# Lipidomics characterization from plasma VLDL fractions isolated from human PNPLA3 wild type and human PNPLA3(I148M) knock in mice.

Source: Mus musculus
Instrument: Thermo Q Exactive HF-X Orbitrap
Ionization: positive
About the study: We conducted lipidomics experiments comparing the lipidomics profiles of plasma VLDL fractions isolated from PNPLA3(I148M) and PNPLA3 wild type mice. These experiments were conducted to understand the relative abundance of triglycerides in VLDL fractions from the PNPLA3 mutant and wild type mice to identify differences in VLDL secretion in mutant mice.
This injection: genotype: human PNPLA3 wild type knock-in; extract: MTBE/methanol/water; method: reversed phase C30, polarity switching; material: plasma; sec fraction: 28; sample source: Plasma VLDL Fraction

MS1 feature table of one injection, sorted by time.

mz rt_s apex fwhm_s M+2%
587.5498 974 5.9e5 9 -
780.6282 974 1.7e5 13 -
566.5704 975 2.5e5 9 -
776.6162 975 1.8e5 11 -
872.6537 976 2.2e5 11 -
262.1132 976 1.7e5 60 -
257.1723 979 1.8e5 57 -
227.1869 981 2.5e5 70 -
831.6956 982 3.0e5 11 -
756.5908 982 2.9e5 7 -
535.5026 982 1.9e5 190 -
255.2180 982 1.9e5 63 -
844.6886 983 2.4e5 6 -
821.6526 985 2.3e5 7 -
254.1610 985 1.7e5 75 -
717.5632 985 1.7e5 7 -
210.1602 985 1.6e5 61 -
846.6383 987 7.8e5 13 -
283.2130 987 1.7e5 69 -
780.5914 987 4.7e5 10 -
802.6793 987 2.1e5 9 -
830.6068 988 5.3e5 8 -
506.4729 989 3.1e5 16 -
588.5567 990 3.2e5 10 -
369.2979 990 2.0e5 60 -
659.5142 990 1.7e5 62 -
874.6695 993 4.1e5 14 -
768.5907 993 2.5e5 7 -
825.6542 993 2.4e5 11 -
288.9220 993 1.8e5 58 -
297.2035 993 1.7e5 62 -
507.4754 993 1.7e5 13 -
776.6162 994 3.0e5 12 -
226.0993 995 1.8e5 62 -
648.5723 998 3.7e5 8 -
866.6643 998 2.5e5 10 -
505.5096 998 4.5e5 104 -
610.5198 998 1.8e5 9 -
313.1620 998 1.7e5 56 -
840.6486 999 6.6e5 13 -
826.5732 999 2.1e5 7 -
319.2844 999 2.0e5 135 -
832.6228 1001 3.2e5 8 -
841.6517 1002 3.6e5 12 -
782.6069 1004 1.2e6 6 -
638.5726 1004 3.4e5 5 -
425.2874 1005 1.9e5 65 -
207.0854 1006 1.8e5 61 -
822.6378 1007 5.4e5 11 -
469.3934 1007 1.8e5 129 -
248.1242 1007 1.8e5 62 -
226.1299 1007 1.7e5 102 -
308.2432 1007 1.7e5 79 -
457.2773 1008 2.0e5 57 -
730.5752 1009 3.1e5 8 -
748.6226 1010 6.0e5 12 -
214.2166 1010 4.2e5 356 -
802.6779 1010 2.2e5 7 -
506.5132 1010 1.8e5 95 -
221.1760 1011 1.7e5 64 -
850.6678 1012 7.0e5 20 -
257.1361 1012 1.7e5 64 -
774.6372 1013 1.1e6 15 -
828.5883 1014 3.3e5 6 -
775.6405 1015 5.2e5 15 -
231.1202 1015 1.7e5 54 -
688.6403 1016 5.1e5 299 -
685.4363 1017 4.0e5 295 -
235.1552 1017 2.2e5 134 -
709.6136 1018 6.7e5 223 -
1042.9308 1018 2.6e5 26 -
769.7189 1018 1.8e5 8 -
201.1598 1018 1.7e5 59 -
736.6412 1018 1.7e5 16 -
786.6846 1019 5.3e5 32 -
527.4353 1019 3.7e5 157 -
665.5997 1019 2.4e5 28 -
1008.8671 1019 2.2e5 25 -
248.0455 1019 2.1e5 108 -
289.1622 1019 1.8e5 131 -
252.1812 1019 1.7e5 71 -
297.1671 1019 1.7e5 176 -
222.1348 1019 1.7e5 11 -
729.6616 1020 7.4e5 10 -
223.0700 1020 3.1e5 14 -
725.6875 1020 3.0e5 26 -
265.0036 1020 1.9e5 163 -
313.1983 1020 1.9e5 85 -
408.3323 1020 1.7e5 101 -
775.6955 1020 1.7e5 8 -
732.5908 1021 1.1e6 8 -
353.1546 1021 3.6e5 35 -
809.6250 1021 2.7e5 11 -
723.5208 1021 2.3e5 26 -
836.1698 1021 1.8e5 4 -
475.3936 1021 1.8e5 7 -
203.4167 1022 9.7e5 9 -
203.4228 1022 7.3e5 8 -
203.6674 1022 5.2e5 8 -
761.6890 1022 3.9e5 7 -
203.6736 1022 3.8e5 9 -
903.6555 1022 3.4e5 8 -
740.5780 1022 3.2e5 22 -
747.5240 1022 2.9e5 31 -
876.6847 1022 2.6e5 15 -
224.7897 1022 2.2e5 27 -
551.2412 1022 2.2e5 50 -
381.1495 1022 2.2e5 55 -
446.8330 1022 1.8e5 4 -
668.6183 1022 1.8e5 13 -
773.6887 1023 1.1e6 21 -
751.5183 1023 7.1e5 27 -
1071.9391 1023 5.6e5 8 -
785.6889 1023 3.5e5 11 -
875.7562 1023 3.2e5 12 -
726.6115 1023 3.1e5 29 -
637.6249 1023 2.3e5 37 -
1041.9289 1023 2.1e5 19 -
859.7621 1023 2.0e5 21 -
739.6023 1023 1.9e5 4 -
1021.8335 1023 1.8e5 30 -
717.6146 1023 1.8e5 69 -
1027.9128 1023 4.4e5 10 -
766.7184 1023 2.4e5 31 -
430.3644 1023 1.9e5 25 -
760.6678 1024 5.5e5 30 -
765.7200 1024 2.1e5 22 -
679.6350 1024 2.0e5 22 -
221.1759 1024 1.8e5 5 -
759.6722 1025 6.0e5 13 -
256.1756 1025 3.5e5 370 -
743.6784 1025 3.3e5 26 -
770.6893 1025 3.0e5 25 -
842.6640 1025 3.0e5 12 -
744.6752 1025 2.7e5 46 -
512.3013 1025 1.7e5 22 -
577.5681 1026 2.9e5 140 -
269.0647 1027 3.2e5 417 -
754.6965 1028 4.0e5 6 -
646.6143 1028 3.2e5 5 -
235.1302 1028 2.4e5 324 -
798.7205 1028 2.1e5 25 -
771.6382 1028 2.0e5 5 -
671.6419 1029 1.0e6 6 -
713.6667 1029 5.5e5 7 -
939.8497 1029 4.9e5 6 -
552.4780 1029 4.8e5 10 -
729.6918 1029 3.5e5 6 -
727.6833 1029 3.1e5 10 -
941.8605 1029 3.0e5 5 -
843.7673 1029 2.9e5 8 -
753.6975 1029 2.5e5 5 -
782.7246 1029 2.0e5 7 -
748.5239 1029 1.9e5 32 -
961.8321 1030 7.3e5 7 -
369.3515 1030 7.1e5 13 -
756.5911 1030 5.0e5 6 -
558.4888 1030 4.0e5 11 -
705.5914 1030 2.8e5 140 -
680.5790 1031 3.9e5 52 -
804.5885 1031 3.1e5 6 -
323.1827 1031 1.7e5 82 -
761.6839 1031 1.7e5 9 -
227.1003 1031 1.7e5 11 -
832.6607 1032 4.2e5 6 -
808.6219 1032 4.0e5 7 -
563.4438 1032 3.8e5 11 -
792.6753 1033 1.9e5 3 -
246.1014 1034 6.6e5 366 -
288.2533 1034 2.5e5 283 -
892.6789 1034 2.2e5 10 -
839.7017 1035 2.1e5 7 -
788.6095 1035 2.0e5 9 -
730.6622 1035 1.8e5 6 -
751.6331 1036 2.6e5 33 -
325.1983 1038 2.0e5 353 -
672.5264 1039 1.9e5 63 -
780.5895 1039 1.7e5 6 -
868.6784 1043 1.8e5 14 -
766.6563 1044 2.7e5 7 -
456.4204 1044 2.1e5 11 -
806.6484 1045 4.0e5 6 -
866.6644 1045 2.9e5 10 -
338.2175 1046 1.9e5 47 -
867.6677 1047 2.0e5 8 -
496.3852 1050 1.8e5 32 -
788.6176 1051 2.6e5 41 -
593.5983 1052 2.9e5 7 -
615.5812 1052 2.9e5 6 -
255.2179 1054 2.2e5 211 -
784.6223 1055 2.6e5 8 -
827.7040 1057 4.5e5 10 -
842.6643 1057 3.8e5 12 -
640.6247 1059 1.8e5 5 -
212.1494 1060 2.3e5 362 -
214.0500 1061 2.1e5 315 -
956.8763 1061 1.9e5 5 -
226.1299 1061 1.7e5 167 -
961.8322 1062 9.7e5 7 19
939.8499 1062 7.8e5 8 -
